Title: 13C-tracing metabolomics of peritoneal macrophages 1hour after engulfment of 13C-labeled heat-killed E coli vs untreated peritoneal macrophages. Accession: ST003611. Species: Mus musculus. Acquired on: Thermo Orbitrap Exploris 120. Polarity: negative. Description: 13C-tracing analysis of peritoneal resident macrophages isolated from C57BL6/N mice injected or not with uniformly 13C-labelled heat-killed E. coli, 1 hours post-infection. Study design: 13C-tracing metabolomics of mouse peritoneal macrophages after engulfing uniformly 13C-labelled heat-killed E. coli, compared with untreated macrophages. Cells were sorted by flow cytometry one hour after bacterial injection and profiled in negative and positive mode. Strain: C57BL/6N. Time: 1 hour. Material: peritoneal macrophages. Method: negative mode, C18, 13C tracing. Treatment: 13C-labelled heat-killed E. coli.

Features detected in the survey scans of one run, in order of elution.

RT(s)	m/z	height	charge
192	551.363	1.4e5	-
192	65.015	1.3e5	-
192	271.228	1.1e5	-
192	213.186	1.1e5	-
192	763.571	5.4e5	-
192	365.343	4.8e5	-
192	83.058	2.5e5	-
192	367.216	1.5e5	-
192	762.537	1.1e5	-
192	768.529	1.1e5	-
192	729.564	1.0e5	-
192	192.083	1.0e5	-
192	751.530	9.5e4	-
192	80.917	8.8e5	-
192	82.281	2.1e5	-
192	306.197	1.2e5	-
192	793.558	1.1e5	-
192	762.566	1.1e5	-
192	612.385	1.0e5	-
192	84.009	1.7e5	-
192	501.398	1.2e5	-
192	116.035	9.8e4	-
193	750.527	3.4e5	-
193	433.333	2.1e5	-
193	307.195	1.9e5	-
193	761.563	1.3e5	-
193	715.492	1.1e5	-
193	763.511	1.1e5	-
193	329.161	9.5e4	-
193	434.336	1.1e5	-
193	112.015	9.7e4	-
194	196.843	1.2e5	-
194	365.249	1.2e5	-
194	443.260	1.1e5	-
194	313.079	1.5e5	-
194	183.012	1.2e5	-
194	409.163	1.1e5	-
194	535.403	3.7e5	-
194	737.556	1.7e5	-
194	703.600	1.5e5	-
194	764.576	1.3e5	1
194	451.325	1.1e5	-
194	79.957	1.0e5	-
194	727.548	9.9e4	-
194	118.927	9.0e5	-
194	97.328	2.0e5	-
194	227.129	1.3e5	-
194	257.176	9.2e4	-
195	313.175	1.8e5	-
195	365.249	1.3e5	-
195	160.070	1.0e5	-
195	235.137	9.9e4	-
195	297.280	1.7e5	-
195	365.237	1.1e5	-
195	295.137	1.1e5	-
195	83.050	9.7e4	-
195	311.157	9.4e4	-
195	279.100	9.3e4	-
195	173.046	8.5e5	-
195	599.544	4.8e5	1
195	403.289	1.4e5	-
195	182.010	9.8e4	-
195	453.395	1.7e5	-
195	389.287	1.5e5	-
195	178.067	1.3e5	-
195	351.122	1.0e5	-
195	786.508	9.8e4	-
196	731.437	1.1e5	-
196	283.119	9.2e4	-
196	83.025	5.6e5	-
196	682.591	1.1e5	-
196	183.066	9.8e4	-
197	125.061	1.1e5	-
197	603.448	9.4e4	-
197	80.917	7.4e5	-
197	140.986	1.1e5	-
197	235.112	9.8e4	-
197	395.293	9.3e4	-
197	333.280	1.3e5	-
197	283.137	1.0e5	-
197	325.167	9.4e4	-
198	536.406	1.6e5	-
198	342.173	1.5e5	-
198	401.141	1.1e5	-
198	505.375	1.0e5	-
198	79.957	9.9e4	-
198	705.571	3.9e5	-
198	365.249	1.2e5	-
198	80.917	8.3e5	-
198	558.402	1.1e5	-
198	285.098	9.4e4	-
198	126.965	9.5e5	-
198	389.288	1.4e5	-
198	597.350	1.2e5	-
198	72.993	1.0e5	-
199	112.999	9.8e4	-
199	393.278	6.7e5	1
199	417.322	8.3e5	1
199	731.436	1.2e5	-
199	369.268	1.0e5	-
199	305.216	1.0e5	-
200	185.046	9.7e4	-
200	333.280	1.9e5	-
200	327.254	1.2e5	-
200	285.134	1.2e5	-
200	599.544	5.6e5	1
200	79.957	1.1e5	-
200	765.549	9.3e4	-
201	365.237	2.4e5	-
201	78.919	8.1e5	-
201	365.280	9.9e4	-
201	462.299	2.1e5	-
202	795.549	1.1e5	-
202	147.019	1.0e5	-
202	369.267	1.0e5	-
202	212.979	1.1e5	-
202	768.529	1.1e5	-
202	325.167	9.6e4	-
203	135.945	9.5e4	-
203	365.249	1.0e5	-
203	83.025	5.0e5	-
203	453.395	1.3e5	-
203	765.548	1.2e5	-
204	459.327	2.5e5	1
204	513.356	2.4e5	1
204	495.304	1.9e5	-
204	295.264	5.7e5	1
204	359.296	3.7e5	1
204	389.331	1.4e5	-
204	365.249	1.1e5	-
204	183.012	1.2e5	-
204	185.155	9.4e4	-
205	681.553	9.9e4	-
205	505.375	9.2e4	-
205	765.507	1.3e5	-
205	174.049	9.5e4	-
205	249.078	1.4e5	-
205	112.015	1.1e5	-
206	365.137	1.1e5	-
206	80.917	8.9e5	-
206	116.925	2.3e5	-
206	97.328	1.5e5	-
206	353.137	1.3e5	-
207	702.541	9.7e4	-
207	79.957	9.2e4	-
208	653.459	6.2e5	-
208	793.538	2.5e5	-
208	811.530	1.2e5	-
208	704.569	7.7e5	-
208	551.363	1.1e5	-
208	786.508	9.2e4	-
208	423.384	1.6e5	-
208	255.124	9.2e4	-
209	97.328	1.4e5	-
209	817.579	1.0e5	-
209	213.186	1.0e5	-
209	239.093	9.4e4	-
209	294.183	1.0e5	-
209	369.267	9.2e4	-
209	312.321	2.7e5	-
209	313.325	2.5e5	-
209	155.866	9.1e4	-
210	314.328	6.2e5	-
210	295.264	2.8e5	-
210	459.327	3.1e5	1
210	495.304	1.4e5	-
210	389.293	3.5e5	-
211	804.612	9.7e4	-
211	347.094	1.3e5	-
211	365.249	1.1e5	-
211	331.176	9.5e4	-
211	342.173	2.0e5	-
211	585.360	1.2e5	-
211	515.282	9.8e4	-
211	99.009	9.2e4	-
211	945.202	9.1e4	-
212	467.287	5.3e5	-
212	290.775	1.3e5	-
212	240.081	1.1e5	-
212	678.553	9.7e5	-
212	307.095	1.2e5	-
212	417.322	1.0e5	-
212	223.028	1.6e5	-
212	276.058	1.1e5	-
213	369.301	2.0e5	-
213	371.138	9.5e4	-
213	331.140	9.1e4	-
213	680.549	3.9e5	-
213	313.079	3.8e5	-
213	655.455	3.3e5	-
213	941.205	2.2e5	-
213	495.304	1.1e5	-
213	699.498	9.6e4	-
213	729.508	9.5e4	-
213	239.060	3.5e5	-
213	942.206	2.2e5	-
213	729.563	1.3e5	-
213	786.508	1.0e5	-
214	752.558	9.7e4	-
214	389.293	3.1e5	-
